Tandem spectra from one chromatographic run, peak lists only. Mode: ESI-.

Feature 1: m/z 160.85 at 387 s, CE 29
moderate, 5 to 20% | 58.73	72.73	100.85	143.00
intense, over 20% | 88.88	96.76	116.65	130.95	132.80	160.94

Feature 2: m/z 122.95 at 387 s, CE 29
faint, up to 5% | 58.97	59.77	60.95	77.80	89.95	90.85	93.07	103.66	104.97
intense, over 20% | 122.83

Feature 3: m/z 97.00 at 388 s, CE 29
faint, up to 5% | 52.78
intense, over 20% | 96.72

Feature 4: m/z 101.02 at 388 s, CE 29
faint, up to 5% | 56.64
intense, over 20% | 100.79

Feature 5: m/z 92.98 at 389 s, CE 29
faint, up to 5% | 60.94	61.93	72.97
intense, over 20% | 92.81

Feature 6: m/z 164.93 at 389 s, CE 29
intense, over 20% | 86.87	92.86	100.94	101.96	120.81	132.89	135.87	136.96	149.03	164.85

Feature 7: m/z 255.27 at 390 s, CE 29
faint, up to 5% | 229.12	249.05
moderate, 5 to 20% | 211.12	234.16	236.02	240.95	242.01	242.86
intense, over 20% | 236.96	255.36

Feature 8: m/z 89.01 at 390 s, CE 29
faint, up to 5% | 74.87	75.91
intense, over 20% | 88.70

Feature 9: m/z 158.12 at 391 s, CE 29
faint, up to 5% | 111.08	111.77	112.88	114.87	126.86	128.88	139.01	141.02
intense, over 20% | 158.06

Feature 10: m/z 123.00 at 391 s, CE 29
faint, up to 5% | 77.84	79.92	89.96	93.79	105.78
moderate, 5 to 20% | 103.92	104.83
intense, over 20% | 122.79

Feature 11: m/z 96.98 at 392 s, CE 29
faint, up to 5% | 52.70	69.07
intense, over 20% | 96.69

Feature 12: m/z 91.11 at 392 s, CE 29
faint, up to 5% | 88.89
intense, over 20% | 90.81

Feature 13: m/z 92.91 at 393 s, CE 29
intense, over 20% | 91.93	92.95

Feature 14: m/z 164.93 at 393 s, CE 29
intense, over 20% | 86.87	92.78	100.91	101.94	120.90	131.81	132.90	136.99	148.90	164.89

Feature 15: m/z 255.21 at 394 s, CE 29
moderate, 5 to 20% | 210.60	211.26	227.06	228.91	235.93	241.19	242.41	249.28
intense, over 20% | 237.16	255.35

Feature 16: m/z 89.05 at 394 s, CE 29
faint, up to 5% | 75.99
intense, over 20% | 88.69

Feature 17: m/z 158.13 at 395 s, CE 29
faint, up to 5% | 111.15	111.96	112.87	113.87	114.99	126.97	128.85	138.90	141.01
intense, over 20% | 158.09

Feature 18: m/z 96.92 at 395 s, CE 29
faint, up to 5% | 52.74
intense, over 20% | 96.75

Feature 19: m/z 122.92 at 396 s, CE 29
faint, up to 5% | 58.91	59.76	77.78	93.73	94.67	102.91
moderate, 5 to 20% | 92.64	103.93	104.82
intense, over 20% | 122.78

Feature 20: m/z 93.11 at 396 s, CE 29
moderate, 5 to 20% | 91.85
intense, over 20% | 92.82

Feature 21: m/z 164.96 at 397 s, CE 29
intense, over 20% | 92.84	99.90	100.78	101.84	120.91	133.01	135.90	136.94	148.83	164.89

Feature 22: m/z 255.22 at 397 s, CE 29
faint, up to 5% | 193.04	227.23
moderate, 5 to 20% | 197.10	210.20	211.17	235.22	236.24	238.00
intense, over 20% | 237.07	255.16

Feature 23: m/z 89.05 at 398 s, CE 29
faint, up to 5% | 74.92
intense, over 20% | 88.78

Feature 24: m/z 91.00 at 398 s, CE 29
faint, up to 5% | 88.98
intense, over 20% | 90.80

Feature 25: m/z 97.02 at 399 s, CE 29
faint, up to 5% | 52.75
intense, over 20% | 96.70

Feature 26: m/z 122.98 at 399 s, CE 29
faint, up to 5% | 58.70	60.94	61.74	77.79	78.90	90.74	105.92
moderate, 5 to 20% | 103.93	104.92
intense, over 20% | 122.76

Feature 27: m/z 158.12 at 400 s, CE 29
faint, up to 5% | 96.89	110.94	111.98	112.97	114.05	138.88	140.94
intense, over 20% | 158.00

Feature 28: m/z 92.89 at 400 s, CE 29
faint, up to 5% | 58.96	72.99
intense, over 20% | 92.74

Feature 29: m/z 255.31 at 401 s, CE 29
moderate, 5 to 20% | 195.30	211.14	225.09	227.87	234.39	236.60	237.26	238.34	246.69
intense, over 20% | 255.14

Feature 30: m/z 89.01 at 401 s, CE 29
faint, up to 5% | 75.90
intense, over 20% | 88.76

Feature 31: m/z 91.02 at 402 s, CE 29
faint, up to 5% | 89.00
intense, over 20% | 90.69

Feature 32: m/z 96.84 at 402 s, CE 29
faint, up to 5% | 52.73
intense, over 20% | 96.70

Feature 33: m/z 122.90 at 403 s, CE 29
faint, up to 5% | 58.84	92.68	93.96	103.06
moderate, 5 to 20% | 59.87	77.77	103.75	104.84
intense, over 20% | 122.91

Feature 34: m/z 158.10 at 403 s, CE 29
faint, up to 5% | 110.87	111.86	112.89	139.00	140.86
intense, over 20% | 158.08

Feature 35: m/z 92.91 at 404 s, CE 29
faint, up to 5% | 60.02	61.96	73.72
intense, over 20% | 92.83

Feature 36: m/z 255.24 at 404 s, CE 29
faint, up to 5% | 197.20	209.24	244.84	251.02
moderate, 5 to 20% | 211.14	227.13	248.95
intense, over 20% | 237.27	241.72	255.26

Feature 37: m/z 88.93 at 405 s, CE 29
moderate, 5 to 20% | 87.99
intense, over 20% | 88.76

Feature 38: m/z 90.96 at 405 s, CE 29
faint, up to 5% | 75.01
intense, over 20% | 90.81

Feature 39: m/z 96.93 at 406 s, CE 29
faint, up to 5% | 52.66
intense, over 20% | 96.63

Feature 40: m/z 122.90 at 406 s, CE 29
moderate, 5 to 20% | 90.82	93.87	103.87	104.88
intense, over 20% | 122.77

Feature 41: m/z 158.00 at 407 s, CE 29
faint, up to 5% | 96.94	112.91	113.86	139.00
intense, over 20% | 158.10

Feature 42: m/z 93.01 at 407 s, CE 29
faint, up to 5% | 60.94	73.95
intense, over 20% | 92.71

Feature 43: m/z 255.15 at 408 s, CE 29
moderate, 5 to 20% | 183.13	211.14	212.17	226.85	235.97	242.15	242.99	245.34
intense, over 20% | 237.21	255.14

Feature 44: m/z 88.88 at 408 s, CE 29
faint, up to 5% | 70.92
intense, over 20% | 88.74

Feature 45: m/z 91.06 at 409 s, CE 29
faint, up to 5% | 88.84
intense, over 20% | 90.90

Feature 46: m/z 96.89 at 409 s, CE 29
faint, up to 5% | 52.69
intense, over 20% | 96.67

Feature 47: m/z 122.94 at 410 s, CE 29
faint, up to 5% | 77.53	93.93
moderate, 5 to 20% | 58.83	59.72	79.61	103.70	104.75
intense, over 20% | 122.85

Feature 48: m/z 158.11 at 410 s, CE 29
faint, up to 5% | 96.91	112.89	138.92
intense, over 20% | 158.10

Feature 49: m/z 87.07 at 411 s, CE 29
intense, over 20% | 86.73

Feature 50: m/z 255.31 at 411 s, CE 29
faint, up to 5% | 227.22	240.97
moderate, 5 to 20% | 211.17	223.35	225.60	228.91	237.97	242.04
intense, over 20% | 236.89	255.24

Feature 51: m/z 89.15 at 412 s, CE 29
faint, up to 5% | 58.94	70.94	75.96
intense, over 20% | 88.83

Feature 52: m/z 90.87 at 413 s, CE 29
faint, up to 5% | 72.95	88.94
intense, over 20% | 90.81

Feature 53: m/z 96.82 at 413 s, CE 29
faint, up to 5% | 52.66
intense, over 20% | 96.84

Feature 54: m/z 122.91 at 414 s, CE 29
faint, up to 5% | 58.75	80.05	95.03	105.88
moderate, 5 to 20% | 59.72	77.70	94.29	103.83	104.84
intense, over 20% | 122.89

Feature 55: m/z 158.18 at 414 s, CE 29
faint, up to 5% | 110.89	112.91	113.93	138.93	140.10	141.00
intense, over 20% | 158.02

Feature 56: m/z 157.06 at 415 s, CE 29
faint, up to 5% | 112.04	112.99	137.99	139.11
intense, over 20% | 156.93

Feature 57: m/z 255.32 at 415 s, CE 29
faint, up to 5% | 197.18	242.69
moderate, 5 to 20% | 210.94	227.09	228.06	234.27	240.47
intense, over 20% | 237.23	241.86	255.19

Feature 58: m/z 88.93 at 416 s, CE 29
moderate, 5 to 20% | 87.84
intense, over 20% | 88.80

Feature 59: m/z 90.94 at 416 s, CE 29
intense, over 20% | 89.87	90.71

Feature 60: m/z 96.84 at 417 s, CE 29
faint, up to 5% | 52.75
intense, over 20% | 96.67

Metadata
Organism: Nicotiana tabacum
Material: leaf
Method: LC-MS negative ion mode, Thermo LTQ
Strain: White Burley
Data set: M-CMV infected Nicotiana tabacum
Accession: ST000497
